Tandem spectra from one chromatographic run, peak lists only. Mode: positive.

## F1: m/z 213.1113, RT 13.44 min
     Ion m/z      rel_int
    213.1131          100
    195.1257            8
    184.0811            9
    172.0992            8
    172.0583            6
    145.1011            9
    130.0833            6
    126.0542           12

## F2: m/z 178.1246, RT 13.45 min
     Ion m/z      rel_int
    178.1239          100
    162.1034            5
    131.0688            6
    120.0790            6
    120.0539           12
    119.0490           18
     79.0002            6

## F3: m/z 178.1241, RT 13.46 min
     Ion m/z      rel_int
    178.1236          100
    152.0856            8
    140.0844            7
    119.0505           12
    107.0592            4

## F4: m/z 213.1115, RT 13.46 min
     Ion m/z      rel_int
    213.1125          100
    198.0869            4
    197.0872            5
    195.1311            3
    195.1089            4
    192.0035            3
    185.0928            5
    179.1047           12
    119.0611            3

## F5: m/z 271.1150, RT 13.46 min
     Ion m/z      rel_int
    271.1161          100
    269.1748            8
    190.9031            6
    175.9842            7
    149.1035            7
    122.0561            6

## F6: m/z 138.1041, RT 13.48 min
     Ion m/z      rel_int
    138.1035          100
    122.0702            8
    120.0805            6
     83.0626           11

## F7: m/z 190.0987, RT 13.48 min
     Ion m/z      rel_int
    190.0978          100
    183.9705            7
    173.1160           13
    172.0983           13
    167.9461            8
    165.9426            9
    164.1297            7
    157.0923            9
    150.0903            8
    150.0299            7
    149.0716            9
    147.9310            8
    131.9502            4
    121.9705            6
    120.9698            6
    115.1115            6
    107.0635            7
    106.9040            7
    104.0055            8

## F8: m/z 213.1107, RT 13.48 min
     Ion m/z      rel_int
    213.1107          100
    197.1086           12
    196.1302            6
    170.1830           10
    167.0287           10
    137.0981            5
    130.0614            8
    127.0870           14
    121.0663            4

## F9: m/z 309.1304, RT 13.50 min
     Ion m/z      rel_int
    309.1295          100
    293.2863           14
    293.1997            9
    290.0835            7
    275.2473           11
    269.1181           19
    255.0572            9
    185.1109           11
     89.0591           10

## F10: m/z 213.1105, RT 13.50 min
     Ion m/z      rel_int
    213.1127          100
    185.1008           10
    179.1019            7
    173.0980           13
    145.0366           13
    129.0477           15
    126.0503            8

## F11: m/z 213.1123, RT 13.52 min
     Ion m/z      rel_int
    213.1113          100
    198.0861            5
    187.1160            4
    173.0695            5
    172.9786            6
    158.0941            8
    151.0850            7
    140.0390            4
    133.0678            9
    131.0271            6
    130.0631            6
    129.0455            4
    105.1157           10
    100.0796            7
     88.0397            6

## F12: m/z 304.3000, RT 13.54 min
     Ion m/z      rel_int
    304.2977          100
    302.3064            6
    296.8292            5
    296.2154            6
    279.1269            5
    262.1409            6
    257.1484            4
    247.1533            8
    239.0007            3
    222.0978            4
    213.2400            3
    212.2349           15
    190.0206            3
    177.1355            6
    136.0887            5
     92.0571            6
     91.0567           14

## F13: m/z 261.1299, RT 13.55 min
     Ion m/z      rel_int
    261.1310          100
    259.1660            7
    256.8953            6
    221.0645           10
    220.8631            8
    219.1839            9
    219.1220            9
    215.9861            6
    206.1265           11
    194.0108            7
    170.9578            8
    152.9514            8

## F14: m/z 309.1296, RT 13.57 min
     Ion m/z      rel_int
    309.1317          100
    307.2249           11
    307.1751            6
    307.0653            7
    264.2773           16
    246.0358           12
    245.0687           10
    244.0734           12
    240.2689            5
    237.1094           10
    204.0854           12
    197.0676           11
    163.0031            9
    160.0754           10
    149.0282           10
    140.0672           13

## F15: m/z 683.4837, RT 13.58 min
     Ion m/z      rel_int
    681.5332            2
    617.5084            4
    616.4974           32
    616.4394            3
    615.4932          100
    615.3795            3
    548.1465            2
    391.3136            3
    337.2760            2
    313.2682            3
    171.0146            3
     90.9750            8

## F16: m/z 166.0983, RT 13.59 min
     Ion m/z      rel_int
    166.0957          100
    148.0788            6
    139.0951            9
    135.0866            9
    125.0886           17
    124.0873           41
    120.0783            7
    108.0576            6
    107.0555            6
     84.0429            6

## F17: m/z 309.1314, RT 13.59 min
     Ion m/z      rel_int
    309.1315          100
    293.1656           10
    292.1008            9
    288.1086            8
    270.1436            9
    268.9978           10
    263.1126           12
    248.1622           10
    243.0511           10
    240.2254            8
    229.0754            7
    220.2497           15
    191.0883            8
     81.0700           12

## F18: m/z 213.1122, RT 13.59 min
     Ion m/z      rel_int
    213.1132          100
    197.1086            6
    192.0190            5
    170.0997            6
    145.0735            5
    145.0395            6
    132.0540            8
    131.0221            4

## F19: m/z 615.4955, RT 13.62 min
     Ion m/z      rel_int
    615.4947          100
    613.6794            1
    613.5121            2
    611.0385            2
    609.3567            2
    591.9571            3
    585.6966            3
    574.0505            2
    571.4087            3
    558.2828            3
    477.1300            3
    444.4702            5
    367.1697            2
    359.2531            2
    359.2244            2
    313.2751            3
    311.2909            3
    264.2738            3
    253.9990            2
    180.1087            4
    175.1175            3
    128.9535            3
    101.0699            3

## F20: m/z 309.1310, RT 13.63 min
     Ion m/z      rel_int
    309.1318          100
    296.1405            6
    268.1335            7
    246.0381            8
    238.1116            4
    207.1376            4
    204.1076            6
    197.0390            7
    179.0688            6
    172.2059            7

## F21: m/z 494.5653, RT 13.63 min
     Ion m/z      rel_int
    494.5653          100
    492.7520            2
    492.3375            3
    491.7342            2
    472.7936            2
    409.4851            3
    394.2744            3
    384.8630            3
    369.8287            4
    363.7944            2
    335.0248            3
    280.8648            2
    270.3131            3
    101.0715            3

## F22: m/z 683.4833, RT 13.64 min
     Ion m/z      rel_int
    683.4740            5
    681.5527            3
    680.5437            3
    617.5036           11
    616.5020           45
    616.2659            2
    615.4962          100
    608.9111            2
    487.3242            2
    478.3257            2
    303.8575            3
    267.1770            2
    264.1827            3
     99.0854            3
     90.9782            9

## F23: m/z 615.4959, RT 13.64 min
     Ion m/z      rel_int
    615.4946          100
    613.7276            2
    613.4962            2
    613.2074            1
    612.7148            2
    612.6502            2
    591.0179            2
    577.5201            1
    577.4913            1
    562.3182            1
    359.2538            2
    338.2794            2
    337.2861            3
    335.3392            2
    335.2980            2
    333.2792            2
    267.0274            2
    242.8608            3
    223.1161            3
    155.1778            1
    146.0962            2
    137.1335            2

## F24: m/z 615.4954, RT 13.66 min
     Ion m/z      rel_int
    615.4944          100
    613.5591            2
    613.4451            2
    612.9033            3
    612.7109            4
    608.2399            4
    601.5154            2
    601.1058            3
    600.5867            4
    575.0068            2
    573.3530            3
    561.2856            3
    546.3631            7
    517.4226            2
    513.5605            6
    509.9479            4
    493.0781            2
    439.0595            4
    383.2776            3
    369.9720            2
    369.1793            3
    313.2771            5
    311.1494            4
    309.1306            3
    304.2304            4
    299.1171            2
    295.1505            4
    287.0030            3
    239.0866            2
    123.1096            5
    123.0866            3

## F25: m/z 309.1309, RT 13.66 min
     Ion m/z      rel_int
    309.1344          100
    307.1876           11
    292.0967            7
    290.1390            5
    269.1372            5
    267.1851            5
    253.1438            4
    221.0708            7
    193.0853            5
    112.0362            5

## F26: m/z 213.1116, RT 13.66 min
     Ion m/z      rel_int
    213.1129          100
    198.9274            6
    195.1230            7
    173.0892           12
    143.0880            9
    136.0936           10
    129.0473           10
    121.0329           14

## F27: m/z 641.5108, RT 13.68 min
     Ion m/z      rel_int
    641.5112          100
    639.4721            2
    638.1127            3
    637.6509            1
    627.6157            2
    626.5957            2
    608.5740            1
    601.4935            2
    574.9553            1
    543.4482            2
    478.5402            1
    443.3000            2
    426.3765            2
    423.7560            2
    391.3054            5
    361.2611            1
    340.2910            1
    339.2919            2
    337.2894            3
    337.2463            2
    333.3278            1
    316.0413            1
    312.0247            1
    311.2975            1
    305.2458            1
    264.2702            2
    175.0528            2
    154.9995            2
    153.0017            4
    122.0161            1
    112.0854            3

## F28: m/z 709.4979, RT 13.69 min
     Ion m/z      rel_int
    707.4612            7
    706.4974            3
    706.1372            4
    705.7897            4
    705.4568            2
    643.5106           11
    642.5135           36
    641.5117          100
    641.4025            4
    579.9845            4
    108.0876            2
     90.9777            3

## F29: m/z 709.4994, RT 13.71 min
     Ion m/z      rel_int
    709.5085            3
    707.5992            3
    707.4503            3
    706.8226            3
    706.4719            5
    706.1285            3
    706.0854            2
    705.7975            6
    643.5157           14
    642.5138           51
    642.4169            3
    641.5118          100
    641.3926            3
    435.9920            2

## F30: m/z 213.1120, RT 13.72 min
     Ion m/z      rel_int
    213.1123          100
    198.0742            6
    195.1321            5
    131.0891            8
    130.0874            5

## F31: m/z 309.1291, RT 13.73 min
     Ion m/z      rel_int
    309.1286          100
    307.2026            8
    307.1738            5
    306.7250            3
    289.0082            4
    287.0791            5
    286.9702            9
    247.0410            5
    239.1064           10
    227.9161            7
    224.1278            7
    211.1043            7
    198.1873            4
    181.1259            7
    170.1870            7
    138.0679            8

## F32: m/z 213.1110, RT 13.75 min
     Ion m/z      rel_int
    213.1106          100
    197.1041            6
    196.1048            8
    168.1357            7
    131.0239            5
    130.0850           10

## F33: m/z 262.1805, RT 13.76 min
     Ion m/z      rel_int
    246.1306           54
    237.9996           57
    219.1070           37
    212.8815           97
    210.8830           71
    189.0884           31
    175.1024           40
    168.1485           71
    154.9657           40
    153.0859          100
    123.0949           83

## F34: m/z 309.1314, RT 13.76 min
     Ion m/z      rel_int
    309.1291          100
    307.2204            6
    307.1848           14
    285.0791            8
    268.2835            6
    256.0850            6
    252.1366            8
    214.1309            8
    197.0813            9
    177.0844            5
    125.0989            8
     85.0272            7

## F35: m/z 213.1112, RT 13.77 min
     Ion m/z      rel_int
    213.1124          100
    189.9960            6
    184.1018            9
    174.1178            7
    130.0848            6
     84.0460            8

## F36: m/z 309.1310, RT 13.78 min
     Ion m/z      rel_int
    309.1302          100
    307.2219            8
    307.1543            7
    283.1816            3
    277.1038            6
    268.0246            8
    262.9878            5
    256.0791            6
    252.1305            6
    240.0476            6
    165.1642            6
     95.0869            5

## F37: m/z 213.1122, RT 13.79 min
     Ion m/z      rel_int
    213.1136          100
    200.1273            6
    195.0491            6
    186.0691            7
    179.1041            8
    174.1244            7
    173.0836           13
    172.0847            8
    133.0791            9
    131.0626            7
    130.0847            7
    111.0391            7

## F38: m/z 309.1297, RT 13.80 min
     Ion m/z      rel_int
    309.1287          100
    307.2255            6
    307.1900           16
    274.0879            7
    263.0694            7
    251.2377            8
    243.9373            6
    193.0835            7
    183.1382            7
    163.0861            9
    133.9715           10

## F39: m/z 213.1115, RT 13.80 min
     Ion m/z      rel_int
    213.1117          100
    189.0075            8
    175.1114           11
    173.0942            6
    156.0032            6
    147.1088           11
    145.0397           11
    131.0595            5
    129.0495           14

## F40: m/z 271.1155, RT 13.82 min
     Ion m/z      rel_int
    271.1138          100
    245.0631            7
    231.0812            6
    230.1549           12
    205.0131            5
    199.1179           10
    193.0835           10
    190.9000            9
    189.1073            8
    186.1048            8
    124.0878            9
     84.0908           13

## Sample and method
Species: Mus musculus
Mass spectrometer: maXis
Sample: health: autism spectrum disorder model
Title: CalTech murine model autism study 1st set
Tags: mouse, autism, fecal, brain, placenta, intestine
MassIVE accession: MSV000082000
